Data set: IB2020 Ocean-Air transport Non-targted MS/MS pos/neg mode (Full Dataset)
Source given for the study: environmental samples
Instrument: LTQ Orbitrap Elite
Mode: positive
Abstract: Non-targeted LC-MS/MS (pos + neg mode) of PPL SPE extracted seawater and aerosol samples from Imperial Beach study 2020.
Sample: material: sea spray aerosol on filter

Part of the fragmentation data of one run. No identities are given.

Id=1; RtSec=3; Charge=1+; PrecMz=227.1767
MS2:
(100.1117,626)
(117.1390,26)
(209.1644,443)
(227.1750,999)
$$$$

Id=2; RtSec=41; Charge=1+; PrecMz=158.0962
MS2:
(97.0069,19)
(102.0911,7)
(106.9914,18)
(125.0021,109)
(134.9721,6)
(148.0182,8)
(158.0960,999)
$$$$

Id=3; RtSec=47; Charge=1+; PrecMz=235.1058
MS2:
(111.0532,151)
(113.9631,22)
(131.9737,36)
(151.0386,453)
(189.1280,18)
(217.1584,19)
(235.1063,999)
$$$$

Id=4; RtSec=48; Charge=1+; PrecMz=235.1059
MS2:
(111.0532,161)
(151.0385,488)
(235.1062,999)
$$$$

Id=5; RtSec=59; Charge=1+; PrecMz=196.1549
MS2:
(74.9441,106)
(75.9516,114)
(105.1452,117)
(106.8811,107)
(114.0902,207)
(116.9649,129)
(123.0634,105)
(130.9819,510)
(144.9961,189)
(153.9969,189)
(154.0931,104)
(168.1376,548)
(171.0124,595)
(171.8476,124)
(172.9918,999)
(178.0839,301)
(178.1210,230)
(190.9839,313)
$$$$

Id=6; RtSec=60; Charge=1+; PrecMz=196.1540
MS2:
(90.0934,161)
(104.9955,170)
(114.0904,424)
(116.9651,342)
(130.9811,984)
(136.0742,233)
(144.9961,236)
(150.0537,251)
(153.9967,331)
(164.0702,222)
(168.1377,737)
(171.0128,660)
(172.9911,999)
(178.0482,159)
(178.0856,290)
(178.1217,338)
(190.9837,727)
(191.0224,228)
$$$$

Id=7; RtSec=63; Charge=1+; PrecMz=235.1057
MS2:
(111.0532,180)
(151.0385,491)
(235.1060,999)
$$$$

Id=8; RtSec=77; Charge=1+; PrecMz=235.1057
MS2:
(111.0531,151)
(151.0384,459)
(217.1572,20)
(235.1059,999)
$$$$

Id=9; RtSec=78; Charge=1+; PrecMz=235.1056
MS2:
(111.0532,168)
(151.0385,516)
(235.1061,999)
$$$$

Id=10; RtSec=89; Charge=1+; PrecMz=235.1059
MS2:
(111.0532,176)
(151.0386,487)
(235.1060,999)
$$$$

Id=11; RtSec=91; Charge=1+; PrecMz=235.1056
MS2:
(111.0531,192)
(151.0384,491)
(235.1059,999)
$$$$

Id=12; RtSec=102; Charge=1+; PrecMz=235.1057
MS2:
(111.0531,169)
(151.0385,475)
(207.0295,21)
(235.1058,999)
$$$$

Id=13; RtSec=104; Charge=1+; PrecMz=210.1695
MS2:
(54.9847,97)
(72.0211,113)
(74.9431,99)
(100.1106,170)
(114.9120,98)
(125.8790,104)
(128.0692,158)
(144.9598,302)
(186.9636,381)
(192.1008,284)
(204.9736,159)
(210.1666,999)
$$$$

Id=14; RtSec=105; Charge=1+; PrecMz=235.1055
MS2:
(111.0530,180)
(151.0385,480)
(207.0296,19)
(217.1206,22)
(235.1060,999)
$$$$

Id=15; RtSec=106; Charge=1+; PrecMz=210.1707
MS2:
(56.8971,95)
(57.0146,114)
(59.9386,150)
(60.0512,86)
(75.9115,136)
(77.0589,110)
(101.1151,154)
(103.0116,107)
(144.9612,229)
(169.8039,102)
(186.9216,115)
(186.9642,423)
(192.0666,118)
(192.1028,203)
(192.1366,142)
(210.1681,999)
$$$$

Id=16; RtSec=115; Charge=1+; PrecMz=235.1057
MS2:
(111.0531,162)
(151.0384,492)
(235.1060,999)
$$$$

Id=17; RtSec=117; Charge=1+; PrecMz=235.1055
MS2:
(111.0531,172)
(151.0384,526)
(217.0843,21)
(235.1059,999)
$$$$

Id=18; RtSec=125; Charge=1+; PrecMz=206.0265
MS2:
(151.9920,705)
(152.9998,639)
(206.0262,999)
$$$$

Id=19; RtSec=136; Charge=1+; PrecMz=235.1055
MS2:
(111.0531,170)
(151.0385,481)
(212.0383,37)
(235.1059,999)
$$$$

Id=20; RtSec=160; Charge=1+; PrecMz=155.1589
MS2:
(91.0539,157)
(92.0601,280)
(121.0977,751)
(155.1588,999)
$$$$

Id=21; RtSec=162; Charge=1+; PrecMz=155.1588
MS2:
(91.0538,160)
(92.0600,278)
(121.0976,719)
(155.1586,999)
$$$$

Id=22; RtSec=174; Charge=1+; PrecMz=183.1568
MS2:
(165.1461,999)
(183.1578,74)
$$$$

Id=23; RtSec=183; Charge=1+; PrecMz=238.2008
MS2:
(50.9959,283)
(53.9868,266)
(148.8963,346)
(165.1432,304)
(168.9567,333)
(193.0138,320)
(196.1286,347)
(206.1147,345)
(220.1316,686)
(220.1684,999)
(231.8510,340)
$$$$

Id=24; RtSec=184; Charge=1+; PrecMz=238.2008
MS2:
(99.0264,329)
(190.8717,381)
(214.9158,392)
(220.1330,754)
(220.1699,999)
(220.8895,371)
$$$$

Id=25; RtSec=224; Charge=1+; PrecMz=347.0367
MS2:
(151.0986,164)
(243.0886,184)
(244.0268,999)
(248.7593,168)
(266.9716,173)
(323.9803,888)
(341.9943,644)
$$$$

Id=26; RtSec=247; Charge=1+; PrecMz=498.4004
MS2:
(209.1640,42)
(336.2284,57)
(435.3317,332)
(453.3419,999)
(480.2483,49)
$$$$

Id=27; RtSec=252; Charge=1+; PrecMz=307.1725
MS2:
(185.1362,999)
(186.1395,80)
(307.1728,767)
$$$$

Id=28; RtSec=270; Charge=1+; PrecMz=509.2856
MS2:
(52.9171,41)
(78.9908,38)
(104.0395,36)
(133.8223,42)
(142.0378,36)
(169.0339,40)
(234.2627,39)
(279.8246,36)
(304.0849,39)
(304.7854,40)
(366.0408,41)
(417.4593,35)
(473.3087,672)
(474.3118,400)
(509.2856,999)
$$$$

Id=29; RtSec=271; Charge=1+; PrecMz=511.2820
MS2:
(473.3086,820)
(474.3116,208)
(475.3143,111)
(511.2831,999)
$$$$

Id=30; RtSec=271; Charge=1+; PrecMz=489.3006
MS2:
(207.1489,43)
(209.1646,74)
(210.1485,149)
(226.1907,27)
(245.1226,51)
(324.2637,96)
(334.2119,31)
(336.2272,71)
(362.2375,39)
(372.1857,68)
(433.3163,211)
(435.3229,31)
(451.3268,646)
(452.3297,61)
(453.3321,91)
(471.2908,512)
(489.3016,999)
$$$$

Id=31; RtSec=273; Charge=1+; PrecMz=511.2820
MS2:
(473.3083,837)
(474.3112,45)
(475.3138,116)
(511.2827,999)
$$$$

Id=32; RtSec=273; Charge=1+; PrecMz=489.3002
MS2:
(207.1484,36)
(209.1645,74)
(210.1481,185)
(226.1911,37)
(245.1219,55)
(324.2637,100)
(334.2114,49)
(336.2273,91)
(362.2381,48)
(372.1853,60)
(433.3155,212)
(451.3263,701)
(453.3315,99)
(471.2903,560)
(489.2950,999)
$$$$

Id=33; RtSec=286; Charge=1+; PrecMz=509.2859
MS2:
(473.3084,155)
(474.3111,35)
(509.2847,999)
$$$$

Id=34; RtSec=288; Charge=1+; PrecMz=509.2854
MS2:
(473.3084,160)
(474.3112,30)
(509.2848,999)
$$$$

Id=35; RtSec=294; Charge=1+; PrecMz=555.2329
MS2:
(451.3257,103)
(473.3080,745)
(555.2314,999)
$$$$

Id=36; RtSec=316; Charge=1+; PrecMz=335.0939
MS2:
(55.9061,130)
(89.0427,130)
(108.9094,131)
(115.0754,287)
(182.0476,218)
(221.0546,999)
(247.0956,130)
(248.1166,266)
(253.1615,133)
(257.1195,220)
(266.1271,294)
(275.1275,182)
(303.0880,138)
(312.0796,342)
(317.1366,320)
(317.1735,327)
(317.6989,141)
(330.0897,451)
$$$$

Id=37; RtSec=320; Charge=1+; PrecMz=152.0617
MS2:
(103.0539,11)
(127.0541,8)
(145.0644,17)
(146.0678,10)
(150.0462,6)
(152.0617,999)
$$$$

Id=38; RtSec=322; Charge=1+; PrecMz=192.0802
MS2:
(152.0589,14)
(168.9784,26)
(169.0644,209)
(178.0385,13)
(187.0434,20)
(192.0805,999)
$$$$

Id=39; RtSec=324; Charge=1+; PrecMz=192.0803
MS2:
(145.0644,13)
(152.0569,12)
(168.9772,21)
(169.0641,260)
(178.0374,11)
(192.0801,999)
$$$$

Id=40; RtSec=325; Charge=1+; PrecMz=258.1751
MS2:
(59.0883,44)
(78.0927,55)
(100.0011,50)
(105.9917,50)
(159.9789,53)
(167.0851,388)
(168.0882,755)
(169.0916,999)
(183.7954,58)
(221.0337,59)
(230.0891,71)
(238.0391,82)
(255.7789,55)
$$$$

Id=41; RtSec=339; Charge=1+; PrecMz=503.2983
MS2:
(204.1140,190)
(209.1644,51)
(210.1481,918)
(227.1751,74)
(228.1586,133)
(232.1091,999)
(255.1694,175)
(272.1961,219)
(331.2136,197)
(336.2271,58)
(337.2111,240)
(348.2381,55)
(354.2363,86)
(382.2297,49)
(458.2763,95)
(503.2967,51)
$$$$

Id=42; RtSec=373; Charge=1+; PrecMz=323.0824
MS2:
(113.8989,66)
(135.0153,55)
(135.8821,51)
(148.1138,53)
(167.0307,60)
(167.1054,63)
(184.8234,54)
(185.0277,60)
(263.1249,199)
(274.7027,64)
(277.1818,57)
(287.1267,99)
(287.1618,105)
(305.1717,117)
(323.0815,999)
$$$$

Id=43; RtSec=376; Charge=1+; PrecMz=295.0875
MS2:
(52.9801,13)
(55.9555,13)
(60.9786,12)
(70.9431,14)
(90.9981,14)
(91.9648,17)
(112.9285,16)
(123.0410,13)
(152.0914,15)
(165.0892,18)
(172.1075,15)
(184.1937,14)
(219.0542,26)
(253.0957,33)
(277.1417,34)
(295.0866,999)
$$$$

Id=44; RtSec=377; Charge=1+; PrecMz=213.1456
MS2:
(80.9328,22)
(91.0314,22)
(118.0781,23)
(157.1008,46)
(167.1063,27)
(171.0794,43)
(171.1157,52)
(182.8349,24)
(185.0952,78)
(185.1314,28)
(190.1246,23)
(195.1012,29)
(203.9594,24)
(213.1457,999)
$$$$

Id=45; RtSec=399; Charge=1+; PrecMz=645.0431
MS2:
(122.1636,55)
(194.8261,57)
(220.9732,63)
(233.8668,56)
(238.9301,109)
(256.9415,104)
(264.0145,262)
(274.2983,58)
(282.0276,62)
(291.0393,999)
(292.0464,516)
(324.0380,129)
(402.9354,57)
(407.7580,58)
(411.9112,63)
(418.1971,60)
(467.3871,57)
(498.7473,55)
$$$$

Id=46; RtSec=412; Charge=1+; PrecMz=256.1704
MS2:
(167.0850,999)
(256.1671,98)
$$$$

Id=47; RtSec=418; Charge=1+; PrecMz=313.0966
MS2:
(161.0961,5)
(267.1731,7)
(313.0963,999)
$$$$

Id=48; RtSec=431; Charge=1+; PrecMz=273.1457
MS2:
(50.9532,10)
(59.0371,10)
(64.0295,11)
(81.9367,10)
(113.1458,10)
(115.9821,11)
(117.0243,11)
(125.0958,18)
(135.0378,12)
(162.1092,12)
(169.0326,16)
(213.1272,12)
(227.1433,24)
(228.0912,10)
(245.1533,12)
(255.1385,32)
(255.1728,62)
(273.1455,999)
$$$$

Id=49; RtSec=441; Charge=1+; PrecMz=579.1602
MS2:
(301.0746,999)
(319.0865,109)
(394.4494,45)
$$$$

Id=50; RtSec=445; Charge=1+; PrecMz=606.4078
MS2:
(50.9854,48)
(59.9483,51)
(86.0247,51)
(90.0165,47)
(93.8732,52)
(234.7562,47)
(237.2888,52)
(279.0808,58)
(297.9457,53)
(363.2231,192)
(376.0418,52)
(419.2831,154)
(534.5717,56)
(539.1913,52)
(606.4083,999)
$$$$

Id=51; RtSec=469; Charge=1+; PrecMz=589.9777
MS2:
(291.0382,331)
(323.0103,999)
(345.9998,756)
(377.9902,198)
$$$$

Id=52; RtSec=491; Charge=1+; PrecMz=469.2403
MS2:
(53.0631,58)
(58.9764,67)
(67.8804,55)
(69.0699,54)
(73.9945,64)
(95.0488,55)
(99.8761,63)
(109.1258,60)
(110.0507,59)
(117.8876,54)
(158.1347,57)
(174.0107,59)
(197.1318,53)
(197.2225,54)
(226.1430,106)
(292.9156,55)
(331.1642,58)
(469.2356,999)
$$$$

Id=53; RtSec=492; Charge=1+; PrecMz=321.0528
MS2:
(72.0440,11)
(100.0753,113)
(154.0292,13)
(155.0372,36)
(157.0329,15)
(187.0092,171)
(188.0163,37)
(189.0047,273)
(190.0125,57)
(250.0159,16)
(255.1131,65)
(257.1082,31)
(321.0531,999)
$$$$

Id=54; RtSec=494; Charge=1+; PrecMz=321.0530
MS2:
(72.0444,12)
(95.0702,10)
(100.0752,113)
(154.0292,12)
(155.0374,34)
(157.0332,13)
(187.0089,133)
(188.0164,23)
(189.0045,255)
(190.0124,58)
(207.0148,12)
(220.9774,13)
(250.0172,13)
(255.1128,63)
(257.1073,26)
(303.1932,12)
(321.0526,999)
$$$$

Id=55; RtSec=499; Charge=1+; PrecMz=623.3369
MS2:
(78.9815,111)
(100.9253,131)
(102.8726,120)
(119.8830,120)
(191.8263,110)
(209.0772,632)
(211.0928,211)
(227.1275,201)
(250.9060,116)
(288.2534,145)
(435.1982,999)
(437.2125,906)
(462.0359,129)
(506.5897,137)
(526.4972,148)
(546.2368,142)
$$$$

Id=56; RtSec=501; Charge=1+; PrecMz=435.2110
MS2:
(109.1007,34)
(146.9814,214)
(155.0674,222)
(217.0229,56)
(223.0685,311)
(235.0331,163)
(265.0804,84)
(319.1526,45)
(321.1427,51)
(335.1216,762)
(430.1166,101)
(430.1629,32)
(435.2067,999)
$$$$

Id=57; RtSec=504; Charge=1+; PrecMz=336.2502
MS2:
(58.0198,10)
(101.0742,10)
(105.1042,9)
(106.8887,12)
(106.9707,11)
(108.8602,11)
(108.9893,10)
(109.9950,10)
(114.0833,10)
(116.1071,21)
(124.9129,11)
(194.1144,72)
(208.1302,133)
(318.2443,15)
(327.7165,11)
(336.2520,999)
$$$$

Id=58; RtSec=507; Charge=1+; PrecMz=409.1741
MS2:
(113.0585,31)
(209.1155,69)
(233.7785,31)
(247.2946,39)
(265.3288,30)
(299.2442,37)
(380.9979,31)
(409.1762,999)
$$$$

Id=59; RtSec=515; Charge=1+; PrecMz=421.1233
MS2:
(355.0659,51)
(357.0827,56)
(359.2530,44)
(375.0910,220)
(380.0949,103)
(393.1018,775)
(398.1076,999)
(416.1184,720)
$$$$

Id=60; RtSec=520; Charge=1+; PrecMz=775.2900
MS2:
(207.0760,41)
(247.0685,226)
(345.1412,447)
(519.1844,140)
(551.2098,999)
(569.2209,220)
(775.2854,304)
$$$$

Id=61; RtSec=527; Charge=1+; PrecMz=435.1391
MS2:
(98.0960,45)
(225.1589,176)
(369.0809,50)
(389.1060,180)
(394.1098,107)
(407.1174,540)
(412.1227,999)
(430.1333,780)
(435.1454,119)
$$$$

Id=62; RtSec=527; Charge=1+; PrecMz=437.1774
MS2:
(210.1847,178)
(227.2114,106)
(232.0749,68)
(233.0827,165)
(245.0695,65)
(246.0899,58)
(247.0966,46)
(264.0991,41)
(275.1299,45)
(287.1177,41)
(311.1477,42)
(314.9685,49)
(334.1662,206)
(337.1372,51)
(343.0002,65)
(409.1164,125)
(414.1228,381)
(432.1334,999)
$$$$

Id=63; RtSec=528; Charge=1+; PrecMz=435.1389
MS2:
(225.1587,62)
(369.0808,57)
(389.1064,169)
(394.1112,126)
(407.1173,613)
(412.1227,999)
(430.1335,740)
(435.1358,95)
$$$$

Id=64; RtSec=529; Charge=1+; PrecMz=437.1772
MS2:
(219.0669,63)
(232.0749,77)
(233.0827,145)
(246.0904,77)
(247.0986,75)
(334.1662,288)
(352.1758,40)
(396.1106,65)
(409.1172,186)
(414.1222,388)
(432.1333,999)
$$$$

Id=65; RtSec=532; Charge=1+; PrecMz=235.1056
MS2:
(111.0534,224)
(151.0389,553)
(152.0422,23)
(235.1059,999)
$$$$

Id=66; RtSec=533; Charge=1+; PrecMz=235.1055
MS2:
(111.0532,179)
(151.0385,466)
(235.1054,999)
$$$$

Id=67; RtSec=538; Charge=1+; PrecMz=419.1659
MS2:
(337.1155,41)
(373.1345,45)
(391.1447,999)
(409.1553,529)
(414.1609,105)
$$$$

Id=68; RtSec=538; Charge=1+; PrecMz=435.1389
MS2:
(369.0808,109)
(389.1068,295)
(394.1113,70)
(407.1177,999)
(412.1228,645)
(430.1340,451)
(435.1395,96)
$$$$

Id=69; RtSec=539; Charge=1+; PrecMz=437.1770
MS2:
(205.0514,61)
(218.0599,264)
(219.0672,590)
(231.0673,118)
(232.0751,516)
(233.0828,185)
(235.0614,64)
(273.1149,78)
(274.1216,130)
(299.0238,108)
(311.0234,121)
(313.0385,88)
(353.0710,78)
(391.1061,74)
(396.1106,64)
(409.1174,538)
(414.1228,399)
(432.1336,999)
$$$$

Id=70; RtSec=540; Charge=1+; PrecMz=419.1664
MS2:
(261.1446,82)
(339.1764,68)
(373.1330,51)
(391.1447,999)
(407.9971,42)
(409.1544,445)
(414.1574,75)
$$$$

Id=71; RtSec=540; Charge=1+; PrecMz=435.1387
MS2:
(369.0806,110)
(389.1068,275)
(394.1101,64)
(407.1176,999)
(412.1227,616)
(430.1337,414)
(435.1389,87)
$$$$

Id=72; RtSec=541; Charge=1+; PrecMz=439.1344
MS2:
(220.0546,246)
(221.0626,598)
(232.0741,94)
(233.0639,95)
(234.0703,526)
(235.0776,115)
(276.1179,133)
(289.0878,461)
(301.0195,120)
(313.0197,118)
(324.9672,118)
(334.9876,114)
(341.0497,476)
(359.0604,96)
(411.1147,407)
(416.1188,286)
(434.1296,999)
(439.1401,129)
$$$$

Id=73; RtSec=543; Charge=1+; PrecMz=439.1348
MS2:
(206.0398,283)
(207.0471,401)
(220.0547,651)
(221.0634,266)
(234.0706,258)
(276.1164,166)
(284.9505,313)
(287.0038,273)
(299.0039,435)
(301.0197,178)
(302.9613,478)
(320.9716,363)
(341.0498,168)
(355.0650,302)
(411.1140,999)
(416.1188,278)
(429.1241,173)
(434.1303,855)
$$$$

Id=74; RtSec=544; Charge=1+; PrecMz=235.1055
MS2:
(111.0532,161)
(151.0386,443)
(235.1055,999)
$$$$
